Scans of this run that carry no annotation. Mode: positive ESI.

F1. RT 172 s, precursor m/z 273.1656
273.169 100
254.053 5
253.069 5
237.116 5
237.102 5
235.115 5
201.049 8
196.055 7
192.032 9
189.136 5
177.121 5
169.090 6
169.000 7
155.104 5
153.088 6
130.080 7
99.070 6
95.085 8

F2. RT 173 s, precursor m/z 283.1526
266.180 43
265.250 53
265.166 41
259.085 83
247.238 69
237.033 46
227.125 45
183.097 40
181.055 99
181.040 83
181.015 43
177.058 49
153.128 41
149.141 46
123.045 96
121.099 50
113.068 45
111.085 100

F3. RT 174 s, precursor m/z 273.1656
273.166 100
256.154 10
255.050 10
247.088 10
243.048 10
237.134 11
204.119 9
204.082 9
197.996 12
191.069 10
190.988 9
183.066 10
174.067 12
167.040 9
162.030 12
161.062 11
99.028 12
95.088 11

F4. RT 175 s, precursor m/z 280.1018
280.101 55
275.144 51
261.133 74
259.090 63
257.078 63
239.011 51
237.100 90
233.156 48
225.089 52
211.166 51
211.074 52
193.163 98
187.038 65
181.047 54
167.139 51
165.091 74
107.039 71
105.032 100

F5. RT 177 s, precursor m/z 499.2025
499.196 10
343.100 15
339.049 5
338.112 15
338.091 9
337.105 100
337.026 8
325.097 8
293.111 4
267.156 4
221.123 5
199.055 11
185.125 7
185.107 5
182.053 9
181.051 42
180.990 5
165.059 4

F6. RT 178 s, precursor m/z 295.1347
293.128 77
276.107 86
250.101 88
248.083 68
235.080 90
233.024 60
229.072 67
224.057 60
212.063 81
211.047 76
194.068 65
191.108 76
181.040 94
177.104 61
167.066 73
109.029 77
91.055 100
81.065 69

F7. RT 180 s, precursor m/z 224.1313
224.130 100
216.225 22
207.144 22
207.081 24
191.117 17
190.079 17
165.128 16
164.139 24
162.019 19
149.042 15
141.965 24
139.064 26
121.090 19
120.962 29
109.059 20
107.070 26
105.031 52
101.063 31

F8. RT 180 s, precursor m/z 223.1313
223.133 100
215.027 2
205.111 5
204.948 4
191.093 4
188.091 2
167.073 3
163.103 6
161.134 11
140.961 5
119.085 5

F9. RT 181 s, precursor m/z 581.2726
579.229 7
578.237 12
401.121 5
371.134 4
367.123 4
366.143 4
365.146 5
355.980 5
338.088 13
337.114 23
337.100 17
337.063 6
285.089 5
268.151 16
267.156 100
265.140 16
240.064 5
180.965 4

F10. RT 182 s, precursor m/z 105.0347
105.070 23
105.033 100
105.013 14

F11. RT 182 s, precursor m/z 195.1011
177.130 43
137.098 29
135.120 52
135.082 42
134.096 83
133.098 82
105.036 100

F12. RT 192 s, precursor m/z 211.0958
182.082 4
175.147 6
163.041 6
155.094 6
150.057 9
149.060 100
148.893 8
144.008 8
135.086 8
133.101 10
124.080 7
109.106 6
108.054 9
105.056 8
105.032 45
98.956 9

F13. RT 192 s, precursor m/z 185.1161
185.120 100
181.097 18
167.139 6
167.110 25
167.084 11
163.116 9
111.027 4
99.083 17
95.113 20

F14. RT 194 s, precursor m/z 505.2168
503.123 15
447.200 18
446.187 54
445.189 69
445.132 24
337.091 25
293.142 47
275.131 14
267.157 27
266.159 16
261.109 35
216.130 27
215.137 100
181.050 49
172.133 71
171.110 16
165.095 15
154.123 35

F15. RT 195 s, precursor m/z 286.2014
286.201 100
284.301 8
284.181 8
271.116 14
270.075 10
269.139 8
233.183 14
221.120 8
215.063 9
211.102 10
183.072 10
182.153 10
173.137 8
169.108 11
116.065 12
112.078 11
98.962 8
85.027 9

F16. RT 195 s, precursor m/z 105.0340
105.069 16
105.033 100
105.009 9
104.105 13

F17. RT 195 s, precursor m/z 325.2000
325.204 100
309.132 15
308.201 16
301.083 15
296.124 14
265.250 16
265.086 17
247.243 13
207.051 14
185.153 15
181.050 43
181.030 30
163.072 34
137.061 36
133.061 26
122.038 15
115.109 14
105.030 15

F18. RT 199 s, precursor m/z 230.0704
230.069 52
216.026 20
215.026 83
212.098 47
211.124 12
211.101 15
197.013 26
189.085 12
181.036 12
179.000 21
160.987 25
153.126 17
150.063 42
149.058 50
119.005 21
118.000 10
106.036 18
105.034 100

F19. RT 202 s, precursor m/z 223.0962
221.079 22
217.115 21
216.811 13
208.115 25
207.138 51
207.076 22
205.123 18
205.101 27
177.112 11
173.126 26
165.118 30
165.090 32
151.994 25
149.048 32
141.094 28
134.975 37
131.969 30
105.033 100

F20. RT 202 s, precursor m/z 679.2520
542.311 4
508.159 4
367.203 6
367.150 5
366.132 23
365.137 100
365.051 7
359.203 3
339.117 4
338.140 3
338.107 7
337.103 56
269.133 3
269.034 4
261.107 4
196.080 4
134.091 4
102.060 4

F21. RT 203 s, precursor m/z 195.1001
178.093 96
177.132 100
125.954 47
105.002 83

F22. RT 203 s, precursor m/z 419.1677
403.167 9
402.147 24
401.162 100
233.074 31
231.102 37
220.101 15
219.103 18
218.096 14
217.083 30
217.054 9
216.076 14
209.059 8
191.074 10
191.026 9
187.074 15
183.068 23
177.059 10
151.044 9

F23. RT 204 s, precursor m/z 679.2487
367.139 3
366.141 39
365.136 100
338.102 14
337.106 60
336.969 3
243.090 3
211.122 5
203.101 3
195.099 4
183.113 3
172.119 3
167.037 3
149.067 3
145.055 3
111.042 3
81.033 3

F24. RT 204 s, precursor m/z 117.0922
117.092 100
93.031 2
89.061 14
87.047 3

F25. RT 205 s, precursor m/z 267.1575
267.156 100
265.101 10
251.133 5
250.074 7
249.192 4
249.133 7
245.044 5
234.125 18
231.102 5
216.027 6
194.123 5
193.088 6
181.086 4
162.030 10
147.056 6
105.073 6
105.035 7
95.092 8

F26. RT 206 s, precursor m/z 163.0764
163.076 100
105.035 51

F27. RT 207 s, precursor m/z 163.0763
163.077 100
105.035 61

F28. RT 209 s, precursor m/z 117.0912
117.093 100
89.065 8
87.050 11
75.044 14

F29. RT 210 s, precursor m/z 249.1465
249.143 100
239.109 3
221.092 7
215.183 5
215.025 5
187.145 3
187.080 5
185.116 4
170.137 3
169.041 6
155.073 6
152.155 5
129.051 5
105.033 5
93.072 7
90.034 5

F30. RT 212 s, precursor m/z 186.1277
186.130 45
182.130 22
181.134 31
181.043 38
163.118 100
151.150 37
149.094 22
145.112 36
145.027 30
139.117 30
139.104 25
123.109 40
111.121 39
109.104 27
105.063 47
103.056 33
101.063 46
79.022 34

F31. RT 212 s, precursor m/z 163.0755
163.078 100
113.957 6
105.035 40
89.062 24
88.991 7

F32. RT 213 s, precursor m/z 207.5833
191.158 77
191.135 51
189.081 88
185.064 65
178.980 32
177.054 46
173.062 61
164.053 44
153.091 60
147.034 16
115.067 37
111.074 20
107.039 55
105.035 100

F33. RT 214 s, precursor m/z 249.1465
249.145 100
245.115 4
243.061 5
233.146 5
215.021 4
191.134 6
181.041 3
175.080 4
175.001 5
169.119 5
168.069 5
166.943 4
129.057 4
115.003 4

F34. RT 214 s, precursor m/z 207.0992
207.103 100
198.016 41
195.044 66
189.118 35
179.006 56
177.055 40
165.075 51
150.099 62
139.109 42
133.105 36
133.061 52
111.083 44
105.071 26
105.037 44

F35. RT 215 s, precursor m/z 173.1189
155.112 14
150.015 8
138.104 8
137.103 41
137.088 25
128.049 9
119.083 13
114.100 28
113.095 100
113.072 8
109.101 21
106.915 5
105.035 19
101.058 9
95.086 68
93.063 17
91.023 9
88.015 12

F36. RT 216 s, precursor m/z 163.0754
163.074 100
105.035 99

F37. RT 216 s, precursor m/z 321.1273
319.121 46
316.762 49
302.108 63
298.241 51
297.156 43
285.194 64
247.132 42
241.018 52
231.960 54
209.140 83
191.118 87
167.092 100
163.113 82
161.072 63
137.060 61
131.055 66
121.060 78
110.110 57

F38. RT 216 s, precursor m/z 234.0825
234.082 100
217.023 3
215.018 3
195.105 4
189.134 3
189.000 6
156.047 5
147.005 4
105.030 4
95.864 3

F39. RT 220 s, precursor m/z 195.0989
195.099 100
166.086 9
136.051 8
105.034 11

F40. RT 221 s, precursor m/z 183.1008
183.099 100
177.983 10
159.971 12
159.940 14
141.960 9
140.043 16
137.098 11
123.073 10
108.091 15

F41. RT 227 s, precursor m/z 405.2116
403.145 12
303.177 12
289.101 28
285.161 12
271.085 37
253.073 20
233.081 32
227.132 13
195.087 11
187.062 36
184.037 17
145.052 51
127.038 100
109.030 19
104.051 14
103.042 42
103.025 22
85.028 30

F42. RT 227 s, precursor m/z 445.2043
445.203 85
429.188 6
427.127 5
385.154 5
293.178 5
289.181 5
275.135 8
265.087 6
261.037 5
235.133 6
234.079 28
233.119 7
233.078 100
232.994 6
231.062 8
217.033 6
168.058 7
149.025 6

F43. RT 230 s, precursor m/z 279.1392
279.138 100
251.104 11
237.089 19
236.084 9
231.082 10
228.095 8
225.093 16
223.076 16
217.102 9
213.094 8
205.105 9
205.069 11
199.073 11
197.064 14
195.076 8
193.053 8
191.091 10
143.060 7

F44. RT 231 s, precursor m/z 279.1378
279.142 100
277.179 23
263.202 21
261.135 19
233.140 20
225.086 17
225.065 18
223.100 18
223.057 19
210.064 26
199.069 29
193.163 17
193.149 18
185.061 19
167.999 17
121.097 19
99.077 17
95.088 17

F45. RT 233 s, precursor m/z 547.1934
339.118 5
338.105 20
337.105 100
233.077 12

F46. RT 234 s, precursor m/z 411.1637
411.162 100
409.262 19
409.179 9
351.144 25
344.980 7
313.148 7
309.123 7
292.128 7
291.112 12
251.166 7
251.134 9
249.163 8
233.083 7
223.105 7
205.096 7
203.095 7
185.110 6
131.084 11

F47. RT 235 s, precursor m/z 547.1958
338.108 20
337.105 100
233.081 12

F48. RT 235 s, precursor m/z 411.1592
409.258 83
409.205 47
396.057 34
393.221 29
373.074 30
355.093 29
351.140 100
345.864 35
333.066 34
332.103 35
295.247 37
277.137 37
274.106 33
249.056 43
247.084 29
233.040 31
230.032 29
149.092 68

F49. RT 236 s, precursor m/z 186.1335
186.132 46
182.117 24
181.135 8
167.142 77
167.094 31
164.118 21
164.104 25
163.113 100
149.138 22
145.106 31
127.102 26
111.072 16
109.099 5
109.056 10

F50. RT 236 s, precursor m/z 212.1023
193.148 4
193.127 4
175.151 23
150.061 15
150.034 5
149.062 100
149.037 20
141.075 4
135.119 14
133.097 4
130.060 4
112.894 5
109.102 5
107.086 6
106.041 7
105.035 19
99.051 4
95.097 5

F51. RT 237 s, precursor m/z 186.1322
181.129 50
181.101 46
169.092 55
167.111 74
164.082 30
163.117 100
163.091 17
163.070 39
146.102 67
145.109 45
125.085 39
123.105 9
109.106 31
105.032 29
93.040 30
85.070 50
79.014 22

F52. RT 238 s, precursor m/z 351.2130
351.212 100
349.199 6
349.158 3
349.125 2
335.214 2
333.284 2
333.199 2
313.229 3
296.164 2
295.071 2
274.018 2
196.989 2
191.100 2
163.076 2
151.081 2
112.129 2
107.079 2
93.068 2

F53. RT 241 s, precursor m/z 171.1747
171.178 18
169.038 6
149.992 6
135.087 7
135.065 6
125.100 8
112.120 7
111.119 29
107.086 7
99.037 7
97.104 100
84.090 7
83.087 20

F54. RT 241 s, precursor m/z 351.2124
351.209 100
349.334 12
349.198 38
334.180 10
333.204 10
296.224 8
278.231 12
273.088 9
250.055 12
247.071 11
209.110 11
196.999 12
168.081 16
163.074 11
139.118 9
136.094 14
111.083 11
109.029 11

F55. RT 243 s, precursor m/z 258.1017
258.103 30
240.133 29
239.123 24
238.089 6
215.026 41
214.989 12
209.070 8
197.009 36
191.058 8
178.999 12
165.084 15
164.076 55
163.075 100
160.993 23
149.061 6
143.068 7
133.017 8
105.035 45

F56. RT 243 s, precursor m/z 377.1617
375.216 24
313.102 73
301.197 11
295.084 28
260.091 19
259.104 22
258.102 100
219.029 17
207.011 11
197.008 26
195.094 12
179.002 15
178.985 12
160.992 54
149.060 16
115.008 11
106.037 16
105.031 32

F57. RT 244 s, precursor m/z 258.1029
258.101 29
256.143 14
243.166 12
240.137 39
234.094 12
221.122 12
215.022 34
207.062 11
197.132 12
197.012 32
196.121 12
164.081 92
163.078 100
163.056 34
117.092 23
106.037 21
105.034 37
97.031 14

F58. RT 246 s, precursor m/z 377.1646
375.216 9
313.096 18
296.082 8
295.087 45
294.967 7
290.183 6
277.080 11
258.104 100
258.070 16
215.020 14
197.000 8
191.053 7
178.998 14
167.102 6
160.991 19
160.036 9
149.051 7
105.007 7

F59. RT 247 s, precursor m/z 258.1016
258.100 44
240.131 43
239.125 27
216.018 10
215.022 58
198.010 10
197.077 8
197.011 55
191.061 19
179.002 21
165.080 21
164.078 100
163.078 65
160.991 12
119.104 8
117.092 24
106.038 8
105.034 38

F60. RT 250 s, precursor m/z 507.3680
505.283 8
505.208 7
489.364 21
471.335 10
351.127 7
296.233 26
295.229 100
278.225 16
277.212 37
268.159 7
267.238 13
267.162 43
267.103 11
261.106 17
195.140 6
149.055 7
147.115 16
109.098 6

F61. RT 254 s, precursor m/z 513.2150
511.246 15
511.141 16
489.168 13
389.157 13
340.234 15
321.255 13
283.232 14
280.129 13
275.085 85
267.155 23
261.108 100
259.102 24
225.166 18
219.061 13
215.119 13
198.109 16
192.027 14
159.139 13

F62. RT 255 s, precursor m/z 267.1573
265.145 35
249.133 100
245.060 34
237.199 24
231.084 47
223.208 61
221.079 47
209.163 70
191.145 81
181.068 44
178.084 82
175.076 63
173.082 44
155.107 87
105.038 57

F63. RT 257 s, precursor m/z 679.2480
421.081 3
367.208 3
367.145 5
366.138 14
366.099 8
365.197 6
365.136 100
353.232 3
353.201 3
338.112 7
337.103 49
337.056 5
335.190 4
235.134 5
225.136 3
177.098 5
171.091 3
163.025 3

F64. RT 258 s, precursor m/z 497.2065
495.327 3
495.189 4
438.204 4
437.171 5
427.227 4
377.155 9
336.170 4
274.924 3
262.110 12
261.110 100
260.103 10
259.091 22
257.111 6
235.137 3
235.107 3
234.079 4
201.050 5
97.102 4

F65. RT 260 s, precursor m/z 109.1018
109.102 100
109.062 20
108.030 13

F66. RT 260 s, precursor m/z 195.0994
187.035 77
181.058 92
179.008 55
163.035 55
153.028 78
135.049 100
134.013 95
95.083 57
95.048 66

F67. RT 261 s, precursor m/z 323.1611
323.159 100
321.207 21
321.170 8
307.192 9
305.201 9
305.173 17
289.172 6
275.198 7
271.106 8
223.133 9
215.026 9
210.151 8
182.066 8
171.099 11
131.977 8
116.082 7
107.043 8
85.083 8

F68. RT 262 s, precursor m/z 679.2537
366.142 16
365.134 100
365.080 8
353.233 7
351.213 8
338.106 11
338.064 5
337.105 50

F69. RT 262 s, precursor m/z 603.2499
540.224 7
367.217 6
367.169 7
367.130 8
366.141 42
366.081 8
365.136 100
347.179 6
287.172 6
283.172 7
277.104 6
275.050 6
262.095 11
261.109 36
261.059 6
243.130 7
200.877 6
105.033 6

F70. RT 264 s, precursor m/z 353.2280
353.229 100
351.215 55
351.066 2
333.212 2
331.210 2
285.111 2
235.099 2
230.034 2
200.139 2
185.043 3
171.096 2

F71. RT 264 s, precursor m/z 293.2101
293.207 100
291.196 16
291.149 17
277.219 50
277.128 13
274.196 13
273.171 16
273.085 15
266.154 15
248.992 12
245.198 12
235.133 11
229.033 14
205.110 16
203.109 14
111.081 14
95.087 12
91.057 16

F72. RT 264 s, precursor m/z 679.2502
368.136 4
367.170 8
366.141 32
366.105 5
365.207 3
365.133 100
365.022 6
354.233 11
353.227 71
353.157 4
352.215 21
351.216 57
349.193 5
338.100 16
337.245 3
337.107 73
243.094 3
235.136 3

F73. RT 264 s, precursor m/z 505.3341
505.334 100
503.289 6
502.329 9
387.175 9
267.152 16
262.118 7
261.123 9
261.098 8
233.102 6
219.074 12
211.067 8
199.169 7
193.092 8
163.044 8
141.130 7
111.084 8
109.093 7
95.084 7

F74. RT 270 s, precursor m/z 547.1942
340.233 3
339.260 7
338.110 24
337.104 100
337.012 5
261.108 4
233.079 25

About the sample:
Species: Homo sapiens
MS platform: maXis
Study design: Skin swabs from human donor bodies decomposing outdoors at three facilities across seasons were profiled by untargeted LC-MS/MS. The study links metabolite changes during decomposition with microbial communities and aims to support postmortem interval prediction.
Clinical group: deceased
Treatment: decomposition of donor body outdoors
Extract: 80% methanol
Method: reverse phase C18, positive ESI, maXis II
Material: skin swab
Study: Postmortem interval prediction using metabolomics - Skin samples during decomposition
